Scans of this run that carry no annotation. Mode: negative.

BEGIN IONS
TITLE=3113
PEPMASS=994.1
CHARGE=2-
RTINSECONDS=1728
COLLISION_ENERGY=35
454.4 10
677.9 15
684.5 10
735.1 18
810.3 15
819.1 9
879.3 9
936.6 100
937.2 36
963.8 17
972.4 11
973.6 27
976.1 17
976.7 26
1355.7 18
1470.7 23
1471.5 9
1474.9 10
1515.8 14
1516.8 18
1950.0 88
1987.5 35
END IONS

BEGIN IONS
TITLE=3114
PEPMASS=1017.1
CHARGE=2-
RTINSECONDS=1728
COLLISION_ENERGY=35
557.5 13
699.4 5
822.7 12
842.9 58
957.7 10
961.8 42
983.2 32
984.6 67
1000.3 55
1269.9 5
1790.5 8
1870.9 14
1912.8 6
1939.8 87
1959.6 100
1977.5 11
1989.3 37
1992.9 8
1997.5 13
END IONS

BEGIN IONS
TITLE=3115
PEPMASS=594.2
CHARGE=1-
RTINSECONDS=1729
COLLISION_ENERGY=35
254.0 5
272.0 11
306.3 46
318.3 7
354.3 5
358.3 4
376.3 9
378.2 6
414.2 7
432.1 27
440.2 4
468.2 100
504.2 7
521.0 4
531.3 5
534.3 6
549.5 15
558.3 10
566.8 4
575.4 13
576.9 8
584.3 5
END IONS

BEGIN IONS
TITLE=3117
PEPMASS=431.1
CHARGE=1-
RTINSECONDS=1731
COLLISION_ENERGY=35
143.0 6
161.0 15
173.7 9
179.0 54
191.3 6
251.1 100
263.2 8
277.5 26
281.2 14
305.1 64
335.1 10
341.1 9
357.9 7
359.3 11
368.1 7
373.3 17
377.3 13
385.3 16
386.5 14
387.7 10
401.0 12
413.0 19
END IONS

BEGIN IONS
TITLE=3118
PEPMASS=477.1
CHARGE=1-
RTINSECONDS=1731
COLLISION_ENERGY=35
305.1 6
333.0 4
348.4 5
431.0 100
459.1 11
END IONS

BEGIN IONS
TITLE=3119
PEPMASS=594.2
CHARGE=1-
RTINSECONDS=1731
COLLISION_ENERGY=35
209.2 5
251.0 5
306.1 68
348.3 9
376.2 5
378.0 9
422.1 6
431.6 11
432.2 31
450.2 8
468.2 100
474.4 6
504.1 15
526.9 6
532.3 5
548.0 12
555.3 5
556.4 19
563.3 10
564.4 9
573.1 11
575.1 6
END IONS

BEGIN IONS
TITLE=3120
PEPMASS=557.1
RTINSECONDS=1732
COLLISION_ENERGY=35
223.1 19
243.4 26
257.6 18
275.3 24
287.4 49
305.2 88
338.1 18
359.1 17
365.2 36
377.4 100
394.7 16
441.0 17
449.0 33
453.4 15
461.3 21
467.2 20
485.4 24
498.9 28
510.8 46
513.4 24
538.5 56
548.4 58
END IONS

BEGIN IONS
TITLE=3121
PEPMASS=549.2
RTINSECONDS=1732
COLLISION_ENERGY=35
178.8 4
193.2 5
319.4 15
340.9 11
346.3 4
368.2 13
387.2 7
392.1 8
443.0 10
448.4 7
449.2 10
459.0 4
459.7 4
465.4 4
480.7 7
484.6 12
503.1 100
505.3 7
510.2 8
511.2 9
521.8 13
531.1 7
END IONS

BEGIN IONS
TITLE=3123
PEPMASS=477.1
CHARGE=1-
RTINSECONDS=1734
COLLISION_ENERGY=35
305.0 8
387.2 3
402.9 4
413.2 5
431.0 100
439.3 4
446.6 6
459.1 9
END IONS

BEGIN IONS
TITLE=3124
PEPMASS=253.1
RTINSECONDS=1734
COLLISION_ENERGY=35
86.8 4
88.5 3
113.1 5
124.1 6
155.2 4
157.1 4
160.8 19
161.4 3
165.0 3
179.1 12
180.0 5
181.0 18
193.0 9
194.7 3
207.1 100
209.0 26
216.4 16
225.1 9
235.1 27
END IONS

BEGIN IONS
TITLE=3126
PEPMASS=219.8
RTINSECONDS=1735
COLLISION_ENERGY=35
87.9 6
117.9 79
124.9 6
132.0 10
143.8 7
147.0 7
161.2 7
172.9 42
174.0 7
175.1 16
176.0 4
178.1 4
183.1 5
189.0 3
189.8 4
191.1 9
201.3 68
202.0 100
202.7 3
204.8 6
220.0 6
END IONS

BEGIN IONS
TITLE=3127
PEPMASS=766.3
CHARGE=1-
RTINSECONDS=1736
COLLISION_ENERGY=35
488.3 19
569.1 10
586.2 100
604.3 4
615.5 5
636.8 8
646.7 4
676.1 7
721.3 4
722.6 4
743.2 5
752.1 4
END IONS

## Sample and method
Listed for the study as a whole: food metagenome, blank sample
MS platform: LTQ-FT (Thermo Fisher Scientific)
Sample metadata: organism: food metagenome; food: Bread
Title: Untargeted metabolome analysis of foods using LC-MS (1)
